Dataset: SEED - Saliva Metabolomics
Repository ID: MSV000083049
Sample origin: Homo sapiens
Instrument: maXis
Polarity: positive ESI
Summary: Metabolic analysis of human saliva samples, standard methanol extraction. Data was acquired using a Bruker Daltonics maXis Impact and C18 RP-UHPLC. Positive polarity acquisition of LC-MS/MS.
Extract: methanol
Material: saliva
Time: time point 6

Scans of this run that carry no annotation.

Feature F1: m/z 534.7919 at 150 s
m/e	rel. int.
70.064	17
98.059	13
126.054	27
127.086	71
129.101	14
155.081	100
167.117	13
195.112	24
244.128	36
252.133	23
283.175	32
380.227	49
477.279	18
526.295	15

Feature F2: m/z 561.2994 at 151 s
m/e	rel. int.
126.054	14
127.086	34
155.081	96
167.117	10
195.112	25
213.122	61
252.133	49
310.175	75
311.178	14
349.185	42
350.188	10
407.226	100
408.230	27
561.299	15

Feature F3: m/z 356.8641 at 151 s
m/e	rel. int.
70.065	66
98.059	22
126.054	24
127.086	58
129.101	62
147.075	42
155.081	100
167.117	21
186.123	30
195.112	28
244.128	76
252.133	58
283.175	20
349.185	47

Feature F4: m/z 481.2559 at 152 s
m/e	rel. int.
70.064	33
127.086	100
129.101	40
147.076	17
155.081	89
157.096	21
167.081	18
185.091	17
186.123	29
244.128	71
252.133	20
283.175	70
380.227	92
381.231	20

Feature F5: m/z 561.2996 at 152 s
m/e	rel. int.
126.054	16
127.086	38
155.081	100
167.117	10
195.112	25
213.122	61
252.133	49
310.175	73
311.177	15
349.185	39
350.189	10
407.227	92
408.230	24
561.298	13

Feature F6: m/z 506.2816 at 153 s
m/e	rel. int.
70.065	33
98.060	58
126.054	92
129.101	45
147.076	32
167.117	38
195.112	73
213.123	36
244.128	100
283.176	63
310.174	33
312.178	38
360.703	34
380.227	84

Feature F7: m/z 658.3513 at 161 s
m/e	rel. int.
126.055	28
127.086	30
155.081	72
195.112	35
213.123	39
252.133	43
310.175	74
349.185	49
407.227	68
408.230	20
446.239	16
504.278	100
505.281	33
658.351	32

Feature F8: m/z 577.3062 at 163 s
m/e	rel. int.
70.065	18
126.054	20
127.086	73
155.081	100
195.112	15
213.124	15
244.129	13
252.133	28
354.692	12
403.218	22
403.719	12
451.743	13
500.270	25
500.771	18

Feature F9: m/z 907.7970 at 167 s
m/e	rel. int.
157.097	28
185.091	18
226.118	16
244.129	65
283.176	19
380.228	37
457.757	21
477.280	15
598.822	24
599.323	19
623.348	24
720.401	23
817.452	21
907.797	100

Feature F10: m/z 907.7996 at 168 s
m/e	rel. int.
157.097	36
185.092	20
226.119	21
244.129	76
283.141	19
283.177	25
380.229	43
457.758	26
477.281	21
598.823	27
623.352	22
720.401	28
817.454	23
907.800	100

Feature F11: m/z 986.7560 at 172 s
m/e	rel. int.
70.065	22
126.054	19
127.086	50
129.102	19
155.081	70
226.119	41
244.129	100
252.134	27
283.139	36
380.228	45
477.277	27
558.264	27
833.389	19
986.756	97

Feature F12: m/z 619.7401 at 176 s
m/e	rel. int.
84.045	41
86.098	77
148.062	36
181.064	46
213.126	60
226.085	61
226.122	30
294.149	46
310.180	74
311.177	49
328.118	32
407.235	100
504.289	56
540.013	56

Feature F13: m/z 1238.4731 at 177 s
m/e	rel. int.
444.215	48
559.242	34
582.260	28
657.220	21
697.288	43
698.278	25
796.356	41
797.346	37
1123.468	27
1124.468	24
1140.494	92
1141.486	100
1142.486	45
1238.471	18

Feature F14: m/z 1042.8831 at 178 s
m/e	rel. int.
127.088	16
155.083	28
226.121	12
252.137	10
354.180	7
451.271	16
477.252	5
648.316	5
689.869	6
915.004	9
915.502	11
991.189	5
991.522	5
1042.883	100

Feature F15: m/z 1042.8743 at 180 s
m/e	rel. int.
127.087	23
155.082	35
226.119	11
252.135	12
266.116	7
354.178	8
363.168	8
451.268	16
476.251	9
914.997	11
915.493	9
991.180	7
991.515	7
1042.874	100

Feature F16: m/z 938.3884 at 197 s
m/e	rel. int.
86.098	42
155.082	27
185.165	100
213.161	48
226.120	34
433.206	30
496.243	26
548.234	65
549.238	32
661.316	31
716.383	32
808.393	26
889.397	33
938.386	52

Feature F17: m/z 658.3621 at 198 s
m/e	rel. int.
70.065	11
279.135	100
280.138	17
324.205	11
330.186	14
338.202	36
338.703	15
368.205	15
386.728	45
387.229	19
435.255	20
435.756	11
481.289	10
544.276	14

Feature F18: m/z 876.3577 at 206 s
m/e	rel. int.
157.097	16
185.093	26
219.136	11
244.131	9
316.188	100
317.191	17
339.170	10
403.220	22
408.187	9
438.239	8
453.211	12
582.255	14
632.343	16
697.281	10

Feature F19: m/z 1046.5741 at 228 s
m/e	rel. int.
341.184	6
438.238	21
512.291	10
535.292	52
536.296	15
609.344	10
632.345	38
633.348	14
729.398	100
730.401	41
731.405	11
876.467	13
877.469	7
1046.574	79

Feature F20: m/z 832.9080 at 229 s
m/e	rel. int.
70.065	9
136.077	17
155.083	7
193.098	7
227.105	14
229.157	100
230.160	16
244.132	11
339.206	7
355.164	26
356.168	7
389.185	10
446.210	6
583.315	17

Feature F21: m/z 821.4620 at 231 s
m/e	rel. int.
120.082	7
195.115	9
213.125	20
229.157	9
310.179	46
311.182	7
407.233	52
408.235	13
415.238	5
504.285	100
505.289	28
512.292	8
651.355	9
821.461	11

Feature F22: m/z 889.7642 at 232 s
m/e	rel. int.
136.077	12
147.078	16
226.121	17
227.105	11
233.131	9
244.132	100
245.134	13
261.126	9
355.165	21
389.186	32
390.189	7
614.297	13
632.309	8
857.421	11

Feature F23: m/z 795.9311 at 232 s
m/e	rel. int.
70.065	12
226.121	11
229.157	99
230.159	11
245.079	11
263.142	100
264.145	17
323.175	29
360.107	11
455.182	16
474.250	11
585.308	58
586.311	22
699.252	17

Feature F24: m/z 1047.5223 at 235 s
m/e	rel. int.
147.078	14
226.121	12
227.105	6
233.131	5
244.131	100
245.135	12
261.126	5
279.137	5
355.164	12
389.185	20
390.189	5
614.297	10
632.310	7
857.420	5

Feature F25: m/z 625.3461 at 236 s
m/e	rel. int.
116.072	3
120.081	7
126.056	3
195.114	4
233.133	3
338.204	5
386.730	5
438.239	5
475.998	3
477.992	5
540.009	12
558.019	4
622.034	100
623.036	25

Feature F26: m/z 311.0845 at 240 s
m/e	rel. int.
92.050	22
108.046	44
127.052	4
141.055	4
154.063	11
155.070	7
156.013	36
156.079	100
157.081	6
173.060	9
218.026	10
230.083	6
245.106	13
311.084	16

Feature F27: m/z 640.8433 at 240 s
m/e	rel. int.
70.065	13
136.077	12
212.142	11
226.122	10
233.131	7
263.142	100
264.145	18
323.175	20
333.067	19
462.275	8
505.318	11
533.313	18
534.316	7
585.308	13

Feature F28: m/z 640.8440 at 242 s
m/e	rel. int.
70.066	12
136.078	11
212.142	10
226.122	10
233.132	9
252.138	9
263.141	100
264.145	20
323.175	21
436.260	7
462.278	9
505.318	13
533.313	19
585.309	15

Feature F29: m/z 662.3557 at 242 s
m/e	rel. int.
110.073	100
136.078	52
155.083	56
235.121	33
257.143	37
268.168	36
285.138	34
381.192	26
396.171	23
399.266	39
414.182	27
527.269	40
659.821	26
662.350	20

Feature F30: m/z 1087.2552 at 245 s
m/e	rel. int.
195.116	11
469.254	16
517.781	29
518.284	14
566.309	15
566.808	12
614.835	100
615.337	77
615.838	27
1006.557	15
1015.544	21
1016.048	25
1016.549	14
1087.253	13
